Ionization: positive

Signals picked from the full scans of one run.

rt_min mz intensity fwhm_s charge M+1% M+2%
6.32 992.241 7.8e4 2 1 7 -
6.32 625.394 7.2e4 3 1 27 5
6.32 524.302 6.9e4 3 2 34 -
6.32 599.690 6.8e4 2 - - -
6.32 500.676 6.1e4 3 - - -
6.32 992.396 5.9e4 2 1 19 -
6.32 763.260 5.1e4 3 2 96 -
6.32 502.106 4.5e4 3 - - -
6.32 620.437 1.8e5 5 1 28 5
6.32 518.555 1.2e5 5 - - -
6.32 267.943 4.1e4 4 - - -
6.33 534.292 1.5e5 5 - - -
6.33 356.529 5.4e4 4 3 56 -
6.33 526.301 6.0e4 4 2 57 -
6.34 580.292 2.3e5 5 - - -
6.34 576.410 3.5e5 3 1 23 3
6.34 581.367 8.1e4 3 1 25 4
6.35 528.320 5.8e4 3 2 45 -
6.35 309.624 4.4e4 4 2 32 -
6.35 522.358 8.3e5 3 1 18 -
6.36 532.387 4.1e5 3 1 20 -
6.36 537.341 1.0e5 3 1 22 -
6.36 544.337 1.0e5 2 1 19 -
6.36 280.657 7.5e4 2 - - -
6.36 332.332 4.5e5 3 1 18 2
6.37 400.344 4.4e5 3 1 18 -
6.37 488.357 3.0e5 3 1 19 3
6.37 493.312 1.8e5 3 1 21 -
6.37 104.106 1.1e5 7 1 5 -
6.38 449.289 1.8e5 3 1 23 -
6.38 444.332 1.4e5 3 1 21 3
6.38 405.261 1.9e5 3 1 16 2
6.39 361.235 9.9e4 3 1 18 3
6.40 125.987 8.6e4 5 1 3 -
6.44 259.634 1.2e5 3 2 23 -
6.44 475.212 9.3e4 3 - - -
6.44 480.311 1.8e6 3 1 19 -
6.44 502.292 1.5e5 3 1 18 -
6.44 339.291 9.6e4 4 1 18 3
6.44 520.308 8.6e4 2 2 43 -
6.44 480.531 8.4e4 3 1 13 -
6.45 544.337 1.4e6 3 1 22 3
6.45 462.297 1.2e5 3 1 18 3
6.45 560.312 7.3e4 3 1 20 7
6.45 606.307 6.3e4 3 1 24 4
6.45 544.576 6.0e4 2 - - -
6.45 485.264 5.2e4 3 1 18 -
6.45 280.657 5.4e5 4 2 24 -
6.45 272.666 4.4e4 5 2 42 -
6.46 541.329 7.9e4 3 2 54 -
6.46 478.278 7.2e4 2 2 40 -
6.46 426.359 1.9e5 3 1 22 3
6.47 522.361 6.8e6 5 - - -
6.47 523.361 4.0e6 4 1 14 2
6.47 522.589 8.7e5 3 1 15 -
6.47 499.302 3.7e5 3 2 45 -
6.47 522.768 2.8e5 3 1 37 -
6.47 522.884 1.9e5 3 - - -
6.47 523.885 1.3e5 3 - - -
6.47 524.022 7.1e4 2 - - -
6.47 997.590 7.0e4 3 1 48 15
6.48 504.344 2.9e5 4 1 18 -
6.48 717.944 6.2e4 3 2 73 -
6.48 364.261 5.2e4 3 1 18 -
6.48 438.304 7.4e6 5 - - -
6.48 482.362 5.2e6 4 1 26 3
6.48 439.304 3.9e6 4 1 12 2
6.48 438.511 1.1e6 4 1 16 -
6.48 460.281 9.4e5 4 1 14 -
6.48 457.274 4.1e5 4 2 41 -
6.48 438.676 3.7e5 4 - - -
6.48 433.205 2.8e5 3 1 16 -
6.48 482.585 2.8e5 3 1 21 -
6.48 266.284 2.7e5 3 1 16 -
6.48 438.783 2.5e5 4 - - -
6.48 913.536 2.3e5 3 1 36 10
6.48 439.686 1.9e5 4 - - -
6.48 439.798 1.2e5 4 - - -
6.48 875.588 1.1e5 3 1 40 11
6.48 420.288 1.1e5 3 1 19 -
6.48 284.295 9.1e4 3 1 17 -
6.48 482.758 8.6e4 3 1 10 -
6.48 417.236 5.9e4 4 1 20 -
6.48 438.893 5.5e4 3 - - -
6.48 482.871 5.3e4 2 1 22 -
6.49 238.627 3.3e5 5 2 20 -
6.49 479.303 1.1e5 3 2 41 -
6.49 456.220 4.6e4 4 - - -
6.49 476.247 1.9e5 4 1 15 -
6.49 260.658 1.6e5 4 2 24 -
6.50 480.344 4.7e6 3 1 22 -
6.50 480.570 2.1e5 3 1 17 -
6.50 480.744 7.2e4 2 - - -
6.50 478.293 1.0e5 2 2 44 -
6.51 214.920 8.9e5 2 - - -
6.51 84.960 7.7e5 1 - - -
6.52 502.323 2.7e5 3 1 17 -
6.52 259.648 1.6e5 3 - - -
6.52 572.373 5.1e4 3 1 26 -
6.53 468.310 4.5e4 5 1 18 -
6.54 510.358 4.4e5 5 1 20 3
6.54 532.341 1.1e5 5 1 22 3
6.56 383.206 2.2e5 3 1 14 2
6.56 104.106 1.0e5 13 1 4 -
6.62 464.315 2.6e6 4 1 20 3
6.62 459.219 1.2e5 4 1 16 4
6.62 502.263 7.6e4 4 1 18 -
6.62 464.703 4.6e4 3 - - -
6.63 486.296 1.7e5 4 1 18 -
6.63 464.535 1.2e5 4 1 15 -
6.63 251.636 1.2e5 4 2 22 -
6.63 358.369 4.7e4 3 1 21 9
6.63 508.378 6.5e5 3 1 19 -
6.63 530.359 1.6e5 3 1 20 -
6.63 273.667 7.1e4 3 2 26 -
6.64 548.374 4.3e5 3 1 22 3
6.64 570.353 1.8e5 3 1 22 3
6.64 293.662 5.1e4 3 2 28 -
6.65 506.359 3.0e5 3 1 21 -
6.65 528.340 6.3e4 3 1 21 -
6.66 468.310 2.8e5 3 1 15 2
6.68 532.340 3.0e5 3 1 18 2
6.68 274.656 1.4e5 3 2 24 -
6.68 510.358 1.3e6 3 1 21 3
6.68 510.585 6.2e4 3 1 9 -
6.71 327.252 2.7e5 3 1 14 2
6.71 283.223 1.6e5 3 1 14 2
6.72 464.315 1.5e6 4 1 17 -
6.72 486.295 8.8e4 4 - - -
6.72 464.531 6.4e4 4 1 8 -
6.73 452.316 5.6e5 4 1 17 3
6.80 490.330 1.1e5 3 1 20 4
6.80 536.371 7.6e4 3 1 24 -
6.81 125.987 8.3e4 28 - - -
6.83 360.365 2.3e5 3 1 20 2
6.85 474.295 6.1e4 3 1 18 5
6.85 452.317 9.3e5 3 1 17 2
6.85 452.530 4.6e4 3 1 5 -
6.85 245.635 4.3e4 3 2 25 -
6.86 428.376 4.3e5 3 1 21 4
6.87 496.375 5.6e4 3 1 23 -
6.87 494.359 5.1e4 3 1 21 -
6.88 482.326 1.2e6 3 1 16 2
6.88 341.307 6.1e5 3 1 17 2
6.88 504.307 1.4e5 3 1 19 -
6.88 520.274 4.8e4 3 1 21 -
6.88 482.549 4.6e4 3 1 5 -
6.89 260.641 9.1e4 4 2 27 -
6.90 454.389 4.2e4 3 1 27 5
6.90 546.353 1.1e6 3 1 21 3
6.90 562.328 5.7e4 3 1 24 10
6.90 546.593 4.8e4 3 1 5 -
6.91 524.372 2.8e6 3 1 27 3
6.91 281.666 2.3e5 3 - - -
6.91 524.607 1.4e5 3 1 18 -
6.91 282.164 5.6e4 3 - - -
6.91 608.323 5.0e4 3 1 29 5
6.91 524.786 4.4e4 3 1 18 -
6.91 184.074 4.1e4 3 - - -
6.91 490.330 4.3e4 3 1 21 3
6.92 104.106 8.0e4 5 1 4 -
6.96 196.171 1.1e5 32 - - -
6.98 124.087 4.8e4 27 - - -
7.00 425.215 1.6e5 2 1 15 -
7.00 782.565 9.6e4 2 1 36 -
7.00 725.554 5.9e4 2 1 36 11
7.00 572.368 5.3e4 2 1 23 -
7.01 84.960 7.0e5 1 - - -
7.02 520.275 2.0e5 3 1 15 -
7.02 550.388 1.2e5 2 1 19 3
7.02 538.243 4.2e4 3 1 20 34
7.02 482.329 5.7e6 5 - - -
7.02 483.329 3.2e6 3 1 13 2
7.02 504.307 1.5e6 3 1 17 -
7.02 501.298 4.2e5 2 2 43 -
7.02 260.641 4.0e5 3 2 22 -
7.02 477.230 1.6e5 3 1 16 -
7.02 461.265 8.3e4 3 1 19 3
7.02 493.312 6.9e4 3 2 35 -
7.02 504.533 5.9e4 3 - - -
7.03 524.376 5.3e6 2 - - -
7.03 464.315 1.5e6 3 1 18 2
7.03 482.546 7.9e5 3 1 16 -
7.03 963.638 3.8e5 3 1 42 9
7.03 482.722 2.8e5 3 - - -
7.03 482.834 2.1e5 3 1 50 -
7.03 464.531 6.5e4 3 1 9 -
7.03 483.999 5.4e4 2 - - -
7.03 985.613 5.1e4 3 1 54 21
7.03 482.946 4.3e4 2 - - -
7.03 341.307 1.1e6 3 1 17 1
7.03 310.309 1.1e5 3 1 18 2
7.04 522.322 4.6e5 3 2 48 -
7.05 514.333 5.0e4 4 2 68 -
7.05 525.379 4.9e6 5 1 38 5
7.05 524.349 3.1e6 1 - - -
7.05 524.605 2.1e6 3 1 19 -
7.05 525.792 3.5e5 4 - - -
7.05 525.019 1.0e5 3 - - -
7.05 528.914 4.8e4 3 - - -
